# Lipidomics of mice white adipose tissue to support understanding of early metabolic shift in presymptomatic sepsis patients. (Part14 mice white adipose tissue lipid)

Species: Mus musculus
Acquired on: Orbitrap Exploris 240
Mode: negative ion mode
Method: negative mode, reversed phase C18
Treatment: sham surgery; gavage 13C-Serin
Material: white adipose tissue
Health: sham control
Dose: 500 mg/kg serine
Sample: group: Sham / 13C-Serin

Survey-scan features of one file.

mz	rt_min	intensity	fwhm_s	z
1031.555	12.54	2.0e5	14	-
1046.124	12.55	5.8e5	11	1
849.595	12.55	1.6e5	16	-
1035.230	12.56	6.1e5	12	1
962.564	12.56	5.6e5	16	-
969.585	12.56	1.7e5	14	-
299.002	12.57	3.0e5	156	-
313.968	12.60	1.7e5	49	-
1079.187	12.72	3.9e5	10	1
1100.089	12.72	1.4e5	11	-
1103.086	12.73	1.4e5	10	-
968.193	12.74	5.9e5	12	-
686.311	12.74	3.7e5	11	-
1003.170	12.74	3.2e5	11	1
1001.171	12.74	2.8e5	11	1
1028.192	12.74	2.5e5	10	1
205.840	12.75	5.3e5	35	-
893.155	12.75	2.2e5	14	1
688.309	12.75	1.6e5	9	1
209.834	12.77	1.9e5	35	-
924.528	12.77	1.8e5	12	1
816.575	12.77	1.5e5	16	1
1102.087	12.77	1.4e5	12	-
628.553	12.78	1.9e5	10	1
714.544	12.78	1.8e5	18	-
684.314	12.79	3.7e5	11	1
862.557	12.79	2.9e5	12	1
687.314	12.79	1.6e5	10	-
875.685	12.85	2.5e5	15	-
372.901	12.85	1.6e5	159	-
611.545	12.86	1.7e5	13	1
882.622	12.90	2.5e5	17	1
908.637	12.91	1.8e5	18	1
610.541	12.92	3.8e5	13	-
341.049	12.98	1.8e5	65	1
263.889	13.01	2.1e5	156	-
219.892	13.01	1.3e5	37	-
1102.087	13.02	2.6e5	7	1
1082.184	13.02	2.4e5	8	1
1100.089	13.02	2.0e5	6	1
1002.172	13.02	1.8e5	9	-
1110.117	13.02	1.7e5	7	1
1079.187	13.04	4.6e5	7	1
1029.193	13.04	3.0e5	7	1
875.144	13.05	8.8e5	7	1
261.892	13.05	3.0e5	155	-
1003.170	13.05	2.9e5	7	1
718.539	13.05	2.6e5	8	1
1001.171	13.05	2.6e5	8	-
746.329	13.05	2.5e5	7	-
698.312	13.05	1.8e5	7	1
803.105	13.05	1.7e5	7	1
748.327	13.06	2.6e5	7	1
760.345	13.06	2.3e5	8	1
696.314	13.06	1.6e5	6	1
1063.136	13.06	1.3e5	5	-
682.599	13.07	4.3e5	8	1
672.570	13.07	2.0e5	8	1
421.226	13.07	1.4e5	11	-
504.135	13.08	2.6e5	37	1
640.552	13.08	2.2e5	7	1
747.332	13.08	1.5e5	6	-
708.614	13.10	5.1e5	6	1
698.587	13.10	2.8e5	7	-
699.589	13.10	2.2e5	7	1
681.512	13.10	1.7e5	5	1
752.340	13.11	5.2e5	5	1
1116.210	13.11	3.8e5	5	1
756.332	13.11	1.8e5	5	1
493.242	13.12	3.7e5	159	1
492.109	13.12	3.6e5	7	1
512.166	13.12	2.1e5	155	-
593.122	13.13	5.9e5	5	1
724.609	13.13	5.7e5	7	1
714.580	13.13	2.7e5	6	1
792.596	13.13	1.8e5	5	1
741.600	13.13	1.7e5	5	-
248.960	13.13	1.5e5	5	-
776.559	13.15	3.1e5	4	-
1205.137	13.15	1.9e5	6	-
714.544	13.16	5.2e5	6	1
1214.105	13.16	3.8e5	6	1
800.625	13.16	3.8e5	5	1
1220.102	13.16	2.4e5	4	-
790.597	13.16	1.8e5	3	-
820.607	13.16	1.7e5	5	-
297.047	13.17	9.7e5	5	1
884.637	13.17	9.0e5	5	1
203.074	13.17	5.0e5	5	-
802.513	13.17	5.0e5	6	-
934.653	13.17	4.7e5	5	1
1248.169	13.17	3.8e5	5	1
726.624	13.17	3.6e5	6	-
1139.154	13.17	2.4e5	7	-
1187.163	13.17	2.2e5	6	-
1144.160	13.17	2.0e5	5	-
1212.255	13.17	2.0e5	5	-
1078.477	13.17	1.9e5	5	-
952.624	13.17	1.9e5	4	-
1153.188	13.17	1.8e5	3	1
